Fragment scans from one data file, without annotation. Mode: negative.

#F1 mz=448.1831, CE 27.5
mz        rel_int
59.0139   73
61.9884   999

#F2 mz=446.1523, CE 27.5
mz        rel_int
61.9884   999

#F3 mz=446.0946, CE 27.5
mz        rel_int
59.0139   28
61.9884   999
161.0243  20

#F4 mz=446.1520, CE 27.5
mz        rel_int
61.9884   999

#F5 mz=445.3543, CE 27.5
mz        rel_int
59.0139   999

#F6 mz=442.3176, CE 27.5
mz        rel_int
61.9317   58
84.0091   999
92.1012   218
227.1741  71

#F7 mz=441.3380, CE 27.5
mz        rel_int
441.3384  999

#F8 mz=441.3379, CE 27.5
mz        rel_int
393.3184  5
441.3381  999

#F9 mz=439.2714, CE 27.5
mz        rel_int
51.9202   34
90.9486   35
145.1058  999
199.8447  47

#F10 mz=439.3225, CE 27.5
mz        rel_int
72.0032   57
92.1075   80
92.8888   63
100.9724  51
144.9476  60
320.3629  65
357.0384  62
391.3008  114
409.3091  203
411.3279  99
427.3218  79
436.4402  61
439.3217  999

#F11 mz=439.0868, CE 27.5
mz        rel_int
78.9591   519
96.9601   805
96.9696   999
439.0863  23

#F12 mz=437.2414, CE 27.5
mz        rel_int
61.9884   999

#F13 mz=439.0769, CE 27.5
mz        rel_int
78.9591   205
96.9602   999
96.9696   426

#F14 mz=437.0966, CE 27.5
mz        rel_int
78.9590   74
96.9601   999
96.9692   130

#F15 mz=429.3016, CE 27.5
mz        rel_int
59.0139   48
61.9884   26
134.9990  23
233.2627  23
303.9280  22
339.2714  28
401.4305  21
429.3020  999

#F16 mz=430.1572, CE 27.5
mz        rel_int
61.9884   999

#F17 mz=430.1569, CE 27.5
mz        rel_int
59.0139   30
61.9884   999

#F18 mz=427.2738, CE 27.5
mz        rel_int
59.0140   999
61.9885   168
92.1028   173
230.2474  151
427.2755  741

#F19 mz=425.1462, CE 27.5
mz        rel_int
119.0504  999
163.0403  534

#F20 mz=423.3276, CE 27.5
mz        rel_int
205.1599  999
423.3275  480

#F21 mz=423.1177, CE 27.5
mz        rel_int
59.0139   20
78.9591   78
96.9601   999
96.9692   140

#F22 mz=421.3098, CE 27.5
mz        rel_int
77.6847   821
137.6490  999
163.0463  814
195.2632  834
265.6681  800
349.1562  929

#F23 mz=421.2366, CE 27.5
mz        rel_int
163.1130  999
339.2335  467

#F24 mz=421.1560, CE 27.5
mz        rel_int
51.9536   330
53.9768   405
59.0139   860
92.1081   998
179.8721  489
214.2250  433
421.1567  999

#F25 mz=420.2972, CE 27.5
mz        rel_int
59.0139   175
60.0172   27
61.0182   48
61.9883   999

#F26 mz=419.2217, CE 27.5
mz        rel_int
59.0139   999
92.1076   605
96.9604   317
282.6977  261
416.2444  311

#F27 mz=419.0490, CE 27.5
mz        rel_int
85.0298   25
87.0089   77
96.9602   999
175.0246  38
303.0717  24

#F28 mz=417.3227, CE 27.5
mz        rel_int
59.0139   999

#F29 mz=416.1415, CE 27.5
mz        rel_int
61.9883   999
191.0564  57

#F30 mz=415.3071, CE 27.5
mz        rel_int
59.0139   999

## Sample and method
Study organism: Crataegus pinnatifida
Instrument: Q Exactive
Dataset: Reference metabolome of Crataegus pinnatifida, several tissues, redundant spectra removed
